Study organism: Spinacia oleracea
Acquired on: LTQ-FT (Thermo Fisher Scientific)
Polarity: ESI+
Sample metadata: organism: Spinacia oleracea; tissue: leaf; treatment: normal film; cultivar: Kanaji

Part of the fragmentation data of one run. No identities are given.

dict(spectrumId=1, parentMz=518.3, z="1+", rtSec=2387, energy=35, masses=[500.4, 184.2], heights=[100, 35])

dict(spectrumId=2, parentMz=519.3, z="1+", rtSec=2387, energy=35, masses=[501.3, 500.3, 184.1, 185.1], heights=[100, 45, 42, 8])

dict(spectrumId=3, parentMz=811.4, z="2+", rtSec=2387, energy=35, masses=[736.5, 680.0, 666.1, 722.7, 1164.5, 737.5, 1165.5, 681.0, 788.5, 1221.4], heights=[100, 68, 21, 21, 20, 18, 15, 11, 11, 11])

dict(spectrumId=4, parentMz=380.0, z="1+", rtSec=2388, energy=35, masses=[312.0, 311.0, 310.0], heights=[100, 34, 10])

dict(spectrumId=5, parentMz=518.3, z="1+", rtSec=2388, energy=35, masses=[500.3, 184.1], heights=[100, 33])

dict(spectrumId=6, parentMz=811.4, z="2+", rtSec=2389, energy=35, masses=[736.6, 680.0, 1164.4, 666.1, 722.7, 737.5, 788.0, 1165.5, 680.9, 1221.5], heights=[100, 60, 24, 23, 19, 15, 15, 15, 14, 11])

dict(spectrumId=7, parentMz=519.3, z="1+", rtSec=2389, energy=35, masses=[501.3, 500.3, 184.1, 185.1], heights=[100, 88, 60, 9])

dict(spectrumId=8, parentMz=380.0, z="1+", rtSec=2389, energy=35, masses=[311.9, 311.0, 310.0], heights=[100, 33, 10])

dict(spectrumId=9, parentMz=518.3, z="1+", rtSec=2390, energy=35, masses=[500.3, 184.1], heights=[100, 39])

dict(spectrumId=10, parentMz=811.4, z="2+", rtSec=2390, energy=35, masses=[680.1, 737.0, 736.3, 1164.5, 788.1, 665.9, 666.6, 1165.5, 723.0, 1221.5], heights=[100, 85, 81, 26, 23, 21, 21, 18, 15, 15])

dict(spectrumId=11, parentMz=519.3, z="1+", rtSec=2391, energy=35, masses=[500.3, 501.3, 184.1, 185.2], heights=[100, 86, 62, 7])

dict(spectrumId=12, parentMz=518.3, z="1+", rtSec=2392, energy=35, masses=[500.3, 184.2], heights=[100, 37])

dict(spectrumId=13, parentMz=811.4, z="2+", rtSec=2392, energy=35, masses=[736.6, 680.4, 679.8, 666.1, 737.4, 722.6, 1164.5, 1165.5, 788.5, 1222.5], heights=[100, 48, 29, 23, 23, 19, 18, 16, 12, 10])

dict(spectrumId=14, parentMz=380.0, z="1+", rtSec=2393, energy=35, masses=[312.0, 311.0, 310.0], heights=[100, 31, 9])

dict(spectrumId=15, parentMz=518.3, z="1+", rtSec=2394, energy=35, masses=[500.3, 184.2], heights=[100, 34])

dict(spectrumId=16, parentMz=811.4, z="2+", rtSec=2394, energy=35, masses=[737.0, 736.3, 680.5, 679.8, 1164.5, 666.1, 722.7, 1165.5, 1221.5, 788.5], heights=[100, 77, 62, 57, 30, 29, 27, 24, 18, 17])

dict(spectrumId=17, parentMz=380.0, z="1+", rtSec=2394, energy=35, masses=[311.9, 311.0, 310.0], heights=[100, 32, 8])

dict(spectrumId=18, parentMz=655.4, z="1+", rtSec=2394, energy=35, masses=[636.9, 637.9, 609.1, 309.3, 620.3, 623.1, 479.5, 627.3, 581.3, 605.2], heights=[100, 46, 46, 33, 28, 27, 23, 17, 16, 16])

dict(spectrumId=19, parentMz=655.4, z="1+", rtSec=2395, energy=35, masses=[636.9, 595.5, 623.3, 440.6, 532.2, 523.2, 627.2, 249.2, 540.1, 362.5], heights=[100, 53, 46, 36, 35, 31, 31, 24, 19, 15])

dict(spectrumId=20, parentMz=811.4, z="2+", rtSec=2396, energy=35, masses=[737.0, 736.3, 680.5, 679.8, 666.0, 1164.5, 722.6, 1165.5, 788.5, 1221.5], heights=[100, 94, 63, 60, 35, 33, 29, 25, 20, 18])

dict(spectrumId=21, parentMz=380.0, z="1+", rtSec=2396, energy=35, masses=[311.9, 311.0, 310.0], heights=[100, 33, 9])

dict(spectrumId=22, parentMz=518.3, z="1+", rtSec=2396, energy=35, masses=[500.3, 184.2], heights=[100, 41])

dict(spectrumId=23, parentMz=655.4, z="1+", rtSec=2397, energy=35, masses=[637.5, 636.8, 540.2, 443.2, 621.1, 543.1, 584.3, 619.6, 442.3, 595.2], heights=[100, 91, 54, 51, 43, 36, 32, 30, 25, 25])

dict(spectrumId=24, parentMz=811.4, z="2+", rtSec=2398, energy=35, masses=[736.6, 680.1, 666.1, 1164.5, 737.4, 1165.5, 723.0, 788.5, 681.0, 1222.6], heights=[100, 69, 22, 21, 18, 16, 15, 14, 12, 11])

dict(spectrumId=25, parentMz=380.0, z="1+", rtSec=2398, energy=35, masses=[311.9, 311.0, 310.1], heights=[100, 31, 10])

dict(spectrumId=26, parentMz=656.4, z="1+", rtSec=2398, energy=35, masses=[624.2, 474.1, 303.2, 390.0, 639.5, 467.1, 432.8, 558.5, 335.3, 638.1], heights=[100, 57, 48, 46, 43, 37, 34, 31, 28, 27])

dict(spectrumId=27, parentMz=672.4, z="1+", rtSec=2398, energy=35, masses=[622.2, 313.2, 474.4, 559.5, 654.3, 641.9, 409.1, 536.1, 431.3, 628.8], heights=[100, 74, 72, 70, 64, 53, 52, 40, 27, 21])

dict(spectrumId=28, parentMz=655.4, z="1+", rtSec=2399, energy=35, masses=[640.9, 443.3, 540.3, 625.2, 194.8, 619.2, 636.8, 543.2, 591.3, 609.2], heights=[100, 77, 58, 54, 53, 52, 47, 45, 44, 40])

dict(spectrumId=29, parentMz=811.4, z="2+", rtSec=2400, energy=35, masses=[736.3, 737.0, 680.5, 679.7, 1164.5, 722.6, 665.9, 1165.5, 788.2, 666.5], heights=[100, 98, 73, 58, 33, 28, 21, 21, 21, 18])

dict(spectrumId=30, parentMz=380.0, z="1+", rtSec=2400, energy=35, masses=[312.0, 311.1, 310.0], heights=[100, 23, 5])

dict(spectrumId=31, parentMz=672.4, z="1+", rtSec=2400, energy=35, masses=[640.6, 657.7, 331.1, 474.8, 654.3, 313.1, 559.5, 655.4, 659.0, 335.3], heights=[100, 83, 59, 57, 57, 54, 49, 47, 35, 33])

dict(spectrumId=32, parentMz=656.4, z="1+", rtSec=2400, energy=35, masses=[637.6, 584.6, 624.4, 622.0, 609.1, 309.4, 413.4, 445.0, 558.5, 424.2], heights=[100, 80, 50, 29, 29, 28, 23, 19, 15, 14])

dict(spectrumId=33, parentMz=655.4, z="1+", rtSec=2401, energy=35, masses=[570.7, 625.4, 623.3, 347.3, 448.3, 389.1, 323.2, 443.4, 636.0, 619.5], heights=[100, 96, 52, 45, 38, 36, 29, 27, 24, 23])

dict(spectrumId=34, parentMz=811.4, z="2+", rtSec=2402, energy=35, masses=[737.0, 680.1, 736.2, 1164.4, 722.7, 1165.5, 788.1, 666.6, 681.0, 665.9], heights=[100, 96, 58, 30, 26, 24, 23, 23, 18, 18])

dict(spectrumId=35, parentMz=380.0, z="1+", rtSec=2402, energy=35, masses=[312.0, 311.2, 310.2], heights=[100, 46, 13])

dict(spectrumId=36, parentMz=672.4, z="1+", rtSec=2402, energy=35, masses=[649.3, 370.4, 559.3, 637.3, 475.2, 492.8, 423.5, 313.3, 574.4, 491.8], heights=[100, 31, 30, 19, 17, 15, 14, 14, 13, 13])

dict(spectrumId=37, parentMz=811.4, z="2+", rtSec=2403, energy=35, masses=[736.5, 680.1, 666.1, 1164.4, 722.6, 788.1, 737.4, 1165.4, 681.0, 1221.5], heights=[100, 70, 22, 19, 16, 16, 15, 13, 10, 10])

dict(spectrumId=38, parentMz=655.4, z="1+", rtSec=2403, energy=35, masses=[636.8, 637.4, 624.3, 609.5, 608.5, 440.6, 563.5, 610.8, 623.3, 287.2], heights=[100, 82, 47, 42, 34, 34, 31, 30, 26, 22])

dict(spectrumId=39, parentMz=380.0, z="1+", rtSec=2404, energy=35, masses=[312.0, 311.2, 310.2], heights=[100, 37, 10])

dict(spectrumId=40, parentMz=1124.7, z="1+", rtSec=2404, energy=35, masses=[1066.5, 1065.5, 1106.6, 1105.6, 995.6, 994.5, 1038.6, 1037.6, 1067.5, 863.5], heights=[100, 87, 27, 21, 9, 8, 6, 5, 4, 4])

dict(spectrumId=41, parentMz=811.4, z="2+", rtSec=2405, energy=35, masses=[736.9, 736.3, 680.5, 679.8, 666.1, 1164.5, 788.1, 1165.5, 723.0, 1221.5], heights=[100, 77, 62, 56, 37, 25, 22, 21, 20, 14])

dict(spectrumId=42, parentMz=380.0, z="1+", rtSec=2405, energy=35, masses=[312.0, 311.2, 310.0], heights=[100, 37, 8])

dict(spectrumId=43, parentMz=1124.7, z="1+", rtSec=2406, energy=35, masses=[1066.5, 1065.6, 1106.6, 995.5, 1105.6, 1067.5, 1038.6, 994.5, 864.5, 1096.6], heights=[100, 42, 28, 9, 9, 5, 5, 4, 4, 3])

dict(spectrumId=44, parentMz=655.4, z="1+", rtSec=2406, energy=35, masses=[636.7, 623.2, 204.9, 637.3, 609.4, 317.4, 600.6, 619.2, 232.1, 475.3], heights=[100, 75, 72, 70, 52, 51, 50, 46, 44, 42])

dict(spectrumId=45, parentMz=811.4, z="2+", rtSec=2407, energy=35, masses=[736.6, 680.1, 666.1, 1164.5, 737.5, 788.2, 723.0, 1165.5, 681.0, 1221.4], heights=[100, 66, 21, 19, 16, 16, 15, 14, 12, 9])

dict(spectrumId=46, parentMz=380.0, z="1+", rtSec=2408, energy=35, masses=[311.9, 311.1, 309.9], heights=[100, 33, 7])

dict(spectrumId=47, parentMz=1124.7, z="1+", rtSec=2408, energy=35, masses=[1066.5, 1065.5, 1106.6, 1105.6, 995.6, 994.5, 1038.6, 1067.5, 1037.5, 864.4], heights=[100, 81, 30, 17, 9, 8, 7, 5, 5, 4])

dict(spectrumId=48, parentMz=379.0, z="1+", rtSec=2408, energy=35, masses=[311.0, 310.0], heights=[100, 55])

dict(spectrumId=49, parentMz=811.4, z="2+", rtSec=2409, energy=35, masses=[736.6, 680.0, 1164.4, 737.4, 1165.5, 665.8, 666.5, 723.0, 788.5, 1221.5], heights=[100, 68, 18, 16, 15, 14, 13, 11, 11, 11])

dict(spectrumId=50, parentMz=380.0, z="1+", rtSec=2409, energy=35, masses=[312.0, 311.1, 310.0], heights=[100, 32, 7])

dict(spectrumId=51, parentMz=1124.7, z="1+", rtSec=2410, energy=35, masses=[1066.6, 1065.6, 1106.6, 1105.6, 995.6, 1067.7, 994.7, 1038.6, 1037.8, 1096.6], heights=[100, 53, 25, 13, 7, 6, 6, 6, 3, 3])

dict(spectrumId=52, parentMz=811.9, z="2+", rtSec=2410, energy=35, masses=[737.0, 680.2, 681.0, 666.3, 1165.5, 788.6, 722.8, 1166.5, 1164.6, 1222.5], heights=[100, 48, 31, 17, 17, 16, 12, 12, 9, 9])

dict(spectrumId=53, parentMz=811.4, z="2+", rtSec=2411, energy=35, masses=[680.1, 737.0, 736.3, 666.1, 722.7, 1165.4, 1164.5, 788.1, 681.0, 1222.5], heights=[100, 97, 59, 29, 26, 25, 22, 18, 17, 14])

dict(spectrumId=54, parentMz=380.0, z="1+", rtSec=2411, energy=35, masses=[312.0, 311.2, 310.1], heights=[100, 46, 14])

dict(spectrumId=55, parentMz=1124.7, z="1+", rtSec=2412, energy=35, masses=[1066.6, 1065.6, 1106.6, 1105.6, 995.6, 994.7, 1067.6, 1038.6, 1096.7, 1037.7], heights=[100, 74, 24, 15, 8, 7, 6, 5, 4, 4])

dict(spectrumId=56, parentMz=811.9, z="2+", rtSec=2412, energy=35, masses=[736.7, 737.5, 680.2, 680.8, 788.6, 1165.5, 666.2, 1222.5, 722.8, 723.5], heights=[100, 78, 66, 37, 25, 24, 24, 17, 16, 15])

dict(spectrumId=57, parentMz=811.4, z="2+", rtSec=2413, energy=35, masses=[736.6, 680.0, 1164.5, 788.0, 1165.5, 666.5, 681.0, 737.4, 723.1, 665.8], heights=[100, 64, 21, 16, 16, 15, 14, 14, 11, 11])

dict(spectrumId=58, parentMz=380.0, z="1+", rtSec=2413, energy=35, masses=[311.9, 311.0, 310.0], heights=[100, 35, 10])

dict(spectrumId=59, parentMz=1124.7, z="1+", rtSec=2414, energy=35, masses=[1066.5, 1065.5, 1106.6, 1105.5, 994.6, 995.7, 1038.6, 1067.6, 864.5, 1037.6], heights=[100, 88, 27, 20, 9, 9, 5, 5, 4, 4])

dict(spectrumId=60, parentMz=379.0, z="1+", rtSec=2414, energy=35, masses=[311.0, 310.0], heights=[100, 72])

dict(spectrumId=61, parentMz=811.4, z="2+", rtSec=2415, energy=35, masses=[736.6, 680.5, 679.7, 666.1, 1164.5, 737.4, 722.6, 1165.5, 1222.5, 787.8], heights=[100, 40, 32, 21, 17, 16, 16, 14, 10, 8])

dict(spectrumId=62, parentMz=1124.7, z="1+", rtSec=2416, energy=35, masses=[1066.6, 1065.6, 1106.6, 1067.5, 1105.6, 995.5, 1038.6, 994.5, 1096.7, 864.6], heights=[100, 47, 26, 9, 9, 8, 5, 5, 4, 3])

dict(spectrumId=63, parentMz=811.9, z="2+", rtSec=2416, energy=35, masses=[736.7, 737.5, 680.1, 681.0, 1165.4, 666.2, 723.6, 722.8, 794.0, 667.0], heights=[100, 82, 81, 48, 28, 25, 18, 17, 16, 16])

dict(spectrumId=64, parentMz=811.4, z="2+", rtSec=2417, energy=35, masses=[737.0, 680.1, 736.2, 666.1, 1165.5, 1164.4, 788.1, 680.9, 723.1, 722.4], heights=[100, 93, 45, 31, 24, 22, 21, 19, 15, 12])

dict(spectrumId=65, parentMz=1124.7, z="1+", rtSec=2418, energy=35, masses=[1066.6, 1065.7, 1106.6, 1105.8, 995.5, 1038.6, 1067.7, 864.4, 994.5, 1096.7], heights=[100, 42, 27, 10, 9, 8, 8, 4, 4, 3])

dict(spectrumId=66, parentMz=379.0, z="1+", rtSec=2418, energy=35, masses=[310.9, 309.9], heights=[100, 74])

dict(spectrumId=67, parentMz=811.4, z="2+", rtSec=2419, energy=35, masses=[680.0, 736.9, 736.2, 666.1, 1164.4, 722.6, 788.0, 1165.4, 1221.5, 681.0], heights=[100, 93, 68, 33, 30, 26, 22, 20, 15, 15])

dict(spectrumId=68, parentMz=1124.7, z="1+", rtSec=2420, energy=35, masses=[1066.6, 1065.5, 1106.6, 1105.7, 995.5, 1067.5, 1038.5, 994.5, 1096.6, 863.6], heights=[100, 48, 27, 13, 9, 8, 6, 4, 3, 3])

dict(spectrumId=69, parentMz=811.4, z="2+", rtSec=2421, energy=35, masses=[736.6, 680.1, 666.1, 1164.5, 737.4, 788.1, 1165.5, 723.1, 1221.5, 680.9], heights=[100, 69, 23, 19, 16, 16, 13, 12, 12, 11])

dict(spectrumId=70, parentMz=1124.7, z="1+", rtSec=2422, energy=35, masses=[1066.6, 1065.6, 1106.6, 1105.6, 995.5, 994.5, 1038.5, 1067.5, 1037.6, 863.4], heights=[100, 68, 26, 16, 8, 6, 6, 5, 4, 4])

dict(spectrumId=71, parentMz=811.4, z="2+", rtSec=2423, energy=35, masses=[680.0, 736.9, 736.3, 666.1, 1164.5, 722.6, 788.1, 1165.4, 1221.5, 681.0], heights=[100, 88, 61, 34, 25, 25, 23, 20, 17, 15])

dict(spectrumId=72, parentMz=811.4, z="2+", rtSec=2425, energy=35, masses=[736.6, 680.5, 679.7, 1164.4, 666.1, 788.1, 737.4, 1165.5, 722.4, 1221.5], heights=[100, 47, 36, 23, 22, 16, 15, 13, 11, 11])

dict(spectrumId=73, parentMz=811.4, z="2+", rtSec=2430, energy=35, masses=[736.6, 680.5, 679.8, 666.0, 1164.5, 788.1, 737.4, 722.6, 1165.5, 1221.4], heights=[100, 48, 34, 25, 21, 19, 18, 17, 16, 11])

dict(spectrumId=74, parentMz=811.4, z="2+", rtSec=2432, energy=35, masses=[736.6, 680.0, 666.1, 1164.5, 722.6, 737.5, 1165.5, 788.1, 1221.5, 681.0], heights=[100, 62, 22, 18, 17, 16, 15, 14, 11, 11])

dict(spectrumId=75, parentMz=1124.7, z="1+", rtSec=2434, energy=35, masses=[1066.5, 1065.5, 1106.6, 1105.5, 995.5, 994.5, 1038.6, 1067.7, 864.4, 1037.5], heights=[100, 64, 25, 15, 9, 7, 7, 5, 4, 3])

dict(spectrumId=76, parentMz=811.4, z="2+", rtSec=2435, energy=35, masses=[736.6, 680.1, 737.4, 666.1, 1164.5, 722.6, 1165.6, 681.0, 788.5, 1221.5], heights=[100, 68, 20, 19, 19, 18, 16, 13, 11, 10])

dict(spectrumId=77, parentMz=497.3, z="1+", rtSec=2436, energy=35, masses=[335.3, 479.2, 261.2, 443.3, 369.3, 461.3, 351.3, 243.3, 173.2, 327.3], heights=[100, 24, 23, 21, 16, 16, 14, 10, 9, 7])

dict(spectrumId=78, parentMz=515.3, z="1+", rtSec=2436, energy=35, masses=[341.3, 497.3, 175.3, 335.2, 461.2, 361.2, 485.5, 245.1, 403.4, 387.2], heights=[100, 90, 40, 26, 22, 17, 16, 15, 12, 10])

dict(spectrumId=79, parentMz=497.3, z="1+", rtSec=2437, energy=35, masses=[335.3, 479.2, 261.3, 443.3, 461.4, 369.3, 351.2, 243.3, 317.2, 187.2], heights=[100, 25, 23, 23, 14, 12, 11, 9, 8, 8])

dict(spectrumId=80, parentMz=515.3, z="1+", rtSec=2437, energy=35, masses=[497.1, 353.2, 279.5, 335.3, 303.6, 260.5, 484.2, 458.4, 443.0, 283.5], heights=[100, 81, 78, 51, 40, 40, 37, 35, 26, 24])

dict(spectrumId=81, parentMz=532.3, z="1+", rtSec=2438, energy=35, masses=[497.1, 471.4, 447.3, 514.9, 437.4, 460.6, 229.4, 505.4, 315.2, 353.1], heights=[100, 54, 46, 40, 26, 19, 17, 17, 15, 15])

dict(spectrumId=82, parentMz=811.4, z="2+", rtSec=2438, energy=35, masses=[736.6, 680.0, 666.1, 1164.5, 737.4, 788.0, 1165.5, 723.0, 680.9, 1065.4], heights=[100, 84, 28, 26, 24, 18, 18, 15, 12, 11])

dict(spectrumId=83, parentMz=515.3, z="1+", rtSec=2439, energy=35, masses=[497.2, 472.5, 479.1, 443.5, 362.1, 312.3, 279.6, 483.4, 243.0, 325.5], heights=[100, 42, 38, 33, 27, 22, 15, 14, 13, 11])

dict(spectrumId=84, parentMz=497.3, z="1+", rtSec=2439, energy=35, masses=[335.3, 443.3, 479.2, 261.2, 461.3, 351.3, 369.3, 317.3, 243.3, 159.2], heights=[100, 23, 22, 18, 14, 13, 12, 8, 7, 7])

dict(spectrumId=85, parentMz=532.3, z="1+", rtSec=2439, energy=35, masses=[447.3, 419.2, 422.3, 514.3, 505.1, 349.3, 497.3, 325.2, 462.4, 161.3], heights=[100, 67, 67, 39, 35, 30, 27, 14, 13, 12])

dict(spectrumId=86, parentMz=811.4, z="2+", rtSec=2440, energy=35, masses=[736.6, 680.1, 666.1, 788.1, 1164.6, 737.4, 1165.5, 723.0, 1221.5, 681.0], heights=[100, 67, 24, 20, 18, 15, 13, 12, 11, 9])

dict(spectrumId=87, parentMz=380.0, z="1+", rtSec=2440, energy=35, masses=[312.0, 311.2, 310.1], heights=[100, 36, 11])

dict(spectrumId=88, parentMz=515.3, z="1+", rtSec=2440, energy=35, masses=[353.6, 461.5, 497.4, 319.4, 261.7, 443.8, 369.5, 500.0, 479.5, 405.2], heights=[100, 45, 42, 33, 25, 20, 18, 17, 15, 14])

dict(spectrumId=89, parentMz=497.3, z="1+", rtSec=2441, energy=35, masses=[335.3, 479.3, 443.3, 261.3, 461.3, 369.3, 351.2, 243.3, 173.2, 303.2], heights=[100, 25, 21, 20, 18, 16, 14, 9, 8, 7])

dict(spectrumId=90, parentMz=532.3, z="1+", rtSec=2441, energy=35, masses=[497.4, 505.4, 446.6, 501.6, 509.4, 447.4, 459.2, 490.5, 261.5, 243.3], heights=[100, 66, 32, 31, 31, 30, 24, 24, 23, 23])

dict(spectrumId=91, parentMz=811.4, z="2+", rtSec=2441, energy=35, masses=[736.9, 680.0, 736.2, 666.5, 1164.5, 788.1, 722.7, 1165.4, 680.9, 1222.5], heights=[100, 78, 53, 23, 23, 22, 18, 16, 15, 13])

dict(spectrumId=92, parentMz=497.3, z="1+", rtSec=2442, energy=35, masses=[335.3, 479.2, 443.3, 261.2, 369.2, 461.3, 351.3, 243.3, 327.3, 159.2], heights=[100, 25, 21, 20, 15, 14, 12, 10, 8, 8])

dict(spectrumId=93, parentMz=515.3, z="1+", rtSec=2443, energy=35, masses=[497.2, 403.7, 353.4, 270.3, 335.5, 329.3, 405.5, 437.3, 376.9, 297.4], heights=[100, 34, 31, 22, 21, 20, 19, 15, 14, 14])

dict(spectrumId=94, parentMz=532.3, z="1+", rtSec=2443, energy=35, masses=[353.4, 447.1, 189.1, 261.2, 431.6, 497.2, 514.6, 375.3, 207.3, 393.5], heights=[100, 63, 37, 32, 28, 26, 25, 16, 16, 12])

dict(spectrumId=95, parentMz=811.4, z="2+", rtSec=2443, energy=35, masses=[736.6, 680.1, 666.1, 737.5, 1164.5, 1165.5, 680.9, 788.1, 723.1, 1222.4], heights=[100, 64, 26, 17, 17, 16, 13, 12, 10, 10])

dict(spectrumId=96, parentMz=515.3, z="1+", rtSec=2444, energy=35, masses=[497.3, 479.3, 261.1, 377.1, 461.1, 428.5, 483.1, 303.2, 481.5, 498.4], heights=[100, 26, 23, 22, 21, 21, 20, 7, 7, 7])

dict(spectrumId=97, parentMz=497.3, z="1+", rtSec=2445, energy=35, masses=[335.3, 479.3, 443.3, 261.3, 461.3, 351.3, 369.2, 243.3, 173.2, 159.2], heights=[100, 25, 24, 18, 18, 16, 13, 9, 7, 7])

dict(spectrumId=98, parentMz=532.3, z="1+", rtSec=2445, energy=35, masses=[473.7, 353.3, 461.4, 459.5, 496.3, 497.0, 446.9, 196.9, 431.5, 339.4], heights=[100, 64, 59, 47, 44, 44, 34, 31, 26, 24])

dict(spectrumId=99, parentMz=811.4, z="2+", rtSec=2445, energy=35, masses=[736.6, 679.8, 680.4, 666.1, 1164.5, 737.4, 1165.4, 722.9, 788.6, 1222.5], heights=[100, 41, 37, 25, 17, 17, 13, 11, 10, 10])

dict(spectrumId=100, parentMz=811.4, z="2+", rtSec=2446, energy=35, masses=[736.5, 680.4, 679.8, 666.1, 1164.5, 737.4, 788.1, 1165.5, 723.1, 1221.4], heights=[100, 46, 34, 23, 21, 21, 19, 16, 14, 12])

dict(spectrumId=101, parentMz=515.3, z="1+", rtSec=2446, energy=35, masses=[497.3, 350.4, 456.1, 384.2, 249.2, 159.2, 385.0, 417.3, 500.7, 363.4], heights=[100, 81, 24, 22, 19, 19, 17, 8, 8, 7])

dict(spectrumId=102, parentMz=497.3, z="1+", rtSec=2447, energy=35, masses=[335.2, 479.2, 443.3, 261.3, 461.3, 369.4, 351.3, 243.3, 173.2, 317.4], heights=[100, 29, 22, 18, 14, 14, 14, 11, 10, 8])

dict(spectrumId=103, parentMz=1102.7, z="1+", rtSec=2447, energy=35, masses=[666.3, 665.2, 1044.4, 647.3, 1084.7, 648.3, 485.3, 486.2, 1084.0, 892.2], heights=[100, 58, 29, 26, 26, 22, 19, 17, 13, 13])

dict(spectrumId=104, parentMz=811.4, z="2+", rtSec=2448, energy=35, masses=[737.0, 736.2, 679.8, 680.5, 666.1, 722.6, 1164.5, 788.1, 1165.5, 1222.4], heights=[100, 73, 55, 54, 29, 25, 25, 25, 18, 14])

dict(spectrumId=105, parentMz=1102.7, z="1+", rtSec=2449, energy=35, masses=[665.2, 666.3, 1084.7, 647.2, 648.3, 486.2, 1044.4, 485.3, 1083.6, 607.3], heights=[100, 90, 37, 28, 27, 22, 22, 19, 14, 13])

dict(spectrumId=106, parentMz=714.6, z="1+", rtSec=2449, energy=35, masses=[696.3, 534.4, 573.7, 668.0, 678.5, 697.1, 687.4, 619.0, 659.4, 616.4], heights=[100, 11, 10, 5, 5, 5, 5, 4, 4, 4])

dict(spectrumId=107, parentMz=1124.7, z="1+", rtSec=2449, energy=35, masses=[1066.6, 1065.6, 1106.6, 995.6, 1105.5, 1067.6, 1038.6, 1096.5, 864.5, 994.6], heights=[100, 39, 26, 9, 8, 6, 6, 3, 3, 3])

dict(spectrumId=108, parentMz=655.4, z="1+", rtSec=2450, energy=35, masses=[623.1, 637.7, 636.8, 390.0, 624.2, 471.3, 609.4, 486.1, 606.9, 514.4], heights=[100, 69, 56, 43, 40, 39, 36, 36, 30, 23])

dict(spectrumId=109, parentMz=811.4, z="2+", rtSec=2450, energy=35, masses=[736.6, 680.1, 666.1, 737.5, 722.6, 1164.5, 680.9, 1165.5, 788.5, 1221.5], heights=[100, 61, 22, 18, 17, 17, 15, 13, 12, 12])

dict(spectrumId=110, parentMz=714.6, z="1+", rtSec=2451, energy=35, masses=[696.2, 534.2, 439.7, 551.4, 573.4, 700.0, 362.3, 311.3], heights=[100, 11, 6, 4, 4, 4, 4, 4])

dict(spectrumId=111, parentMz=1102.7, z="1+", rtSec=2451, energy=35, masses=[666.2, 665.3, 1084.5, 648.3, 1044.4, 647.3, 486.3, 485.2, 608.2, 892.5], heights=[100, 84, 52, 38, 27, 26, 24, 15, 14, 9])

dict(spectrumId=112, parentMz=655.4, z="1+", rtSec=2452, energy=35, masses=[442.1, 443.1, 637.3, 623.2, 633.5, 324.0, 463.4, 543.4, 540.3, 423.2], heights=[100, 57, 53, 46, 42, 32, 32, 28, 25, 19])

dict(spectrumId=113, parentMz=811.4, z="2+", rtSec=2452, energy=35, masses=[736.6, 680.0, 666.1, 737.5, 1164.4, 1165.5, 723.0, 1221.5, 680.9, 788.5], heights=[100, 72, 25, 19, 19, 15, 14, 12, 12, 11])

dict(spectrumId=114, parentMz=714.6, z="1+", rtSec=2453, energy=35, masses=[696.3, 534.5, 551.0, 697.1, 583.3, 322.1, 552.4, 365.2, 233.3], heights=[100, 17, 7, 6, 6, 4, 3, 3, 3])

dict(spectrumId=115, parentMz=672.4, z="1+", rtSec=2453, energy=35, masses=[331.0, 313.5, 604.0, 514.3, 282.6, 580.5, 644.9, 578.0, 654.0, 637.2], heights=[100, 68, 28, 22, 22, 21, 20, 18, 17, 16])

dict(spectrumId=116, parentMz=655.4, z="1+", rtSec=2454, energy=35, masses=[637.4, 443.2, 625.1, 600.2, 636.4, 611.0, 621.4, 623.4, 316.3, 265.2], heights=[100, 24, 21, 18, 18, 14, 14, 13, 13, 13])

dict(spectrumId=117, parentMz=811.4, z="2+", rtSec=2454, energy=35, masses=[736.6, 680.0, 666.1, 1164.5, 722.6, 737.4, 1165.5, 681.0, 793.1, 1065.3], heights=[100, 69, 24, 22, 18, 18, 13, 10, 10, 10])

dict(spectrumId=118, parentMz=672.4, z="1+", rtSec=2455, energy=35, masses=[313.3, 331.2, 658.1, 654.3, 574.4, 636.4, 598.3, 492.8, 266.1, 359.3], heights=[100, 59, 57, 53, 29, 27, 22, 18, 16, 12])
